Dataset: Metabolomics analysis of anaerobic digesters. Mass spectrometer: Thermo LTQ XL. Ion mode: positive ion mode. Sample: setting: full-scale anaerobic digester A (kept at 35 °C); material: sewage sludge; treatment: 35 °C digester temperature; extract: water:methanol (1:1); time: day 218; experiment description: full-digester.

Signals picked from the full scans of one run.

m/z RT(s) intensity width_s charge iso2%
261.130 967 1.2e4 32 - -
193.142 967 9.8e3 12 - -
496.956 968 1.0e4 21 - -
232.929 968 9.2e3 11 - -
223.010 968 7.7e3 5 - -
611.354 969 1.4e4 22 - -
96.921 969 1.4e4 17 - -
326.066 969 1.3e4 23 - -
206.991 969 9.2e3 9 - -
158.986 969 1.8e4 12 - -
146.093 969 1.5e4 14 - -
163.132 969 8.1e3 8 - -
325.072 970 1.8e4 19 - -
307.488 970 1.3e4 14 - -
200.018 971 3.3e4 26 - -
98.975 971 3.1e4 10 - -
200.031 971 1.2e4 10 - -
256.950 971 1.2e4 22 - -
572.941 971 8.3e3 6 - -
158.012 972 2.2e5 10 - -
112.895 972 2.5e4 25 - -
124.086 972 9.8e3 25 - -
172.907 972 8.3e3 11 - -
104.992 973 3.8e4 57 - -
104.106 973 2.1e4 26 - -
241.528 973 1.5e4 10 - -
168.122 973 9.4e3 8 - -
194.704 973 8.6e3 45 - -
117.113 974 2.0e4 77 - -
82.026 974 1.3e4 8 - -
124.095 974 1.0e4 6 - -
256.951 975 1.2e4 20 - -
143.994 975 8.6e3 9 - -
503.376 975 7.7e3 11 - -
158.012 977 1.7e5 4 - -
90.525 977 1.0e4 31 - -
163.132 977 1.0e4 5 - -
287.116 977 7.8e4 35 - -
101.070 977 5.4e4 34 - -
112.895 977 2.2e4 20 - -
414.321 978 1.7e4 85 - -
391.224 978 7.6e3 10 - -
411.321 979 8.3e3 10 - -
168.122 979 7.7e3 20 - -
256.945 980 7.6e3 4 - -
98.974 981 9.9e3 9 - -
201.020 981 8.1e3 6 - -
164.113 982 5.0e4 5 - -
200.027 982 2.9e4 26 - -
232.928 982 1.0e4 13 - -
199.001 982 8.8e3 12 - -
87.091 983 9.9e4 32 - -
164.107 983 5.2e4 5 - -
325.072 983 1.1e4 16 - -
200.014 983 1.1e4 11 - -
218.943 983 9.0e3 7 - -
305.157 983 8.9e3 10 - -
164.100 984 1.0e4 9 - -
551.354 984 9.6e3 9 - -
306.263 985 1.2e4 35 - -
207.159 985 7.9e3 9 - -
268.102 985 7.9e3 12 - -
96.921 985 1.3e4 21 - -
200.030 985 1.2e4 12 - -
218.974 985 9.6e3 12 - -
202.055 985 8.3e3 10 - -
164.140 985 8.2e3 12 - -
200.026 986 4.0e4 13 - -
79.990 986 1.5e4 15 - -
60.045 986 1.4e4 6 - -
301.983 986 1.1e4 9 - -
139.991 986 9.3e3 29 - -
164.079 986 9.0e3 14 - -
139.987 986 7.5e3 22 - -
165.109 988 1.6e5 16 - -
274.274 988 1.8e4 7 - -
177.006 988 1.4e4 11 - -
69.044 988 1.0e4 15 - -
157.999 988 9.4e3 28 - -
200.018 990 2.3e4 3 - -
167.110 990 8.0e3 9 - -
118.086 991 3.4e4 113 - -
146.099 991 1.0e4 19 - -
181.979 991 8.1e3 8 - -
164.140 993 1.1e4 10 - -
114.892 993 1.1e4 56 - -
286.106 993 9.6e3 9 - -
193.143 993 7.5e3 14 - -
158.996 994 3.4e5 21 - -
200.032 994 9.8e3 10 - -
180.978 995 1.2e5 79 - -
104.107 995 1.4e4 13 - -
243.287 997 1.0e4 25 - -
165.115 997 9.8e3 8 - -
261.047 997 9.0e3 5 - -
165.050 997 8.5e3 5 - -
218.943 997 8.1e3 12 - -
158.012 999 1.9e5 30 - -
166.113 999 1.3e4 27 - -
309.099 999 8.2e3 12 - -
81.987 1000 4.2e4 19 - -
104.992 1000 2.8e4 16 - -
223.005 1000 9.2e3 36 - -
153.090 1001 1.7e4 11 - -
524.305 1001 1.0e4 36 - -
158.001 1001 9.0e3 16 - -
105.042 1001 1.8e4 12 - -
166.114 1001 1.4e4 7 - -
159.999 1001 1.1e4 12 - -
183.061 1001 1.0e4 41 - -
356.472 1001 9.9e3 11 - -
330.336 1001 9.4e3 12 - -
109.075 1001 9.2e3 12 - -
101.071 1002 5.4e4 41 - -
164.113 1002 4.1e4 12 - -
197.955 1002 1.7e4 5 - -
267.172 1002 1.4e4 22 - -
256.951 1002 1.2e4 20 - -
163.132 1002 9.6e3 12 - -
296.927 1002 8.0e3 10 - -
391.224 1002 7.9e3 7 - -
261.130 1003 9.5e3 29 - -
268.102 1003 9.4e3 15 - -
286.119 1004 2.3e4 10 - -
60.057 1004 1.3e4 34 - -
139.999 1004 1.2e4 9 - -
218.974 1004 9.1e3 18 - -
158.985 1005 1.9e4 12 - -
208.990 1005 1.1e4 8 - -
358.367 1005 1.1e4 20 - -
269.100 1005 1.0e4 8 - -
194.705 1005 8.9e3 31 - -
420.279 1005 8.6e3 22 - -
81.520 1006 1.1e4 7 - -
377.006 1007 2.1e4 18 - -
480.279 1007 9.9e3 31 - -
257.967 1009 8.5e3 8 - -
98.965 1009 7.7e3 20 - -
165.109 1010 1.7e5 17 - -
164.106 1010 5.9e4 8 - -
200.029 1010 2.1e4 26 - -
317.988 1010 1.2e4 20 - -
199.001 1010 1.1e4 10 - -
131.117 1010 1.1e4 8 - -
568.331 1010 1.0e4 25 - -
223.010 1010 7.9e3 22 - -
200.026 1010 3.3e4 8 - -
150.094 1010 1.2e4 32 - -
200.013 1010 1.1e4 5 - -
146.095 1010 1.1e4 7 - -
302.305 1010 1.0e4 11 - -
551.353 1010 8.8e3 6 - -
124.087 1010 8.5e3 6 - -
256.938 1011 1.8e4 12 - -
213.934 1011 1.8e4 18 - -
325.072 1011 1.6e4 32 - -
104.106 1011 1.4e4 9 - -
298.994 1011 1.4e4 18 - -
155.154 1011 1.4e4 17 - -
274.273 1011 1.2e4 20 - -
330.336 1011 1.0e4 18 - -
256.948 1011 9.7e3 9 - -
320.978 1011 8.1e3 10 - -
114.091 1012 2.2e4 20 - -
112.896 1012 1.9e4 12 - -
172.152 1012 7.8e3 8 - -
158.996 1013 3.1e5 36 - -
77.071 1013 2.2e4 9 - -
98.975 1013 1.8e4 16 - -
241.528 1013 1.5e4 24 - -
277.477 1013 1.3e4 20 - -
243.287 1013 1.2e4 55 - -
286.105 1013 1.0e4 11 - -
306.263 1013 9.8e3 45 - -
204.141 1015 9.7e3 29 - -
166.112 1015 9.3e3 27 - -
287.116 1016 7.7e4 31 - -
286.108 1016 1.5e4 11 - -
159.999 1016 1.2e4 5 - -
344.167 1017 1.9e4 10 - -
114.091 1017 1.3e4 4 - -
391.224 1017 9.4e3 7 - -
164.107 1018 6.5e4 13 - -
279.158 1018 2.7e4 39 - -
204.994 1018 2.6e4 35 - -
167.963 1018 1.5e4 35 - -
164.079 1018 9.8e3 6 - -
411.321 1018 8.1e3 14 - -
98.975 1018 2.2e4 21 - -
568.331 1018 9.6e3 10 - -
105.042 1019 1.9e4 7 - -
326.067 1019 1.9e4 27 - -
104.107 1019 1.4e4 44 - -
83.060 1019 9.6e3 11 - -
378.321 1019 7.5e3 10 - -
117.113 1020 2.4e4 41 - -
218.943 1020 7.7e3 5 - -
81.987 1024 5.3e4 23 - -
191.022 1024 1.0e4 5 - -
82.026 1024 9.1e3 4 - -
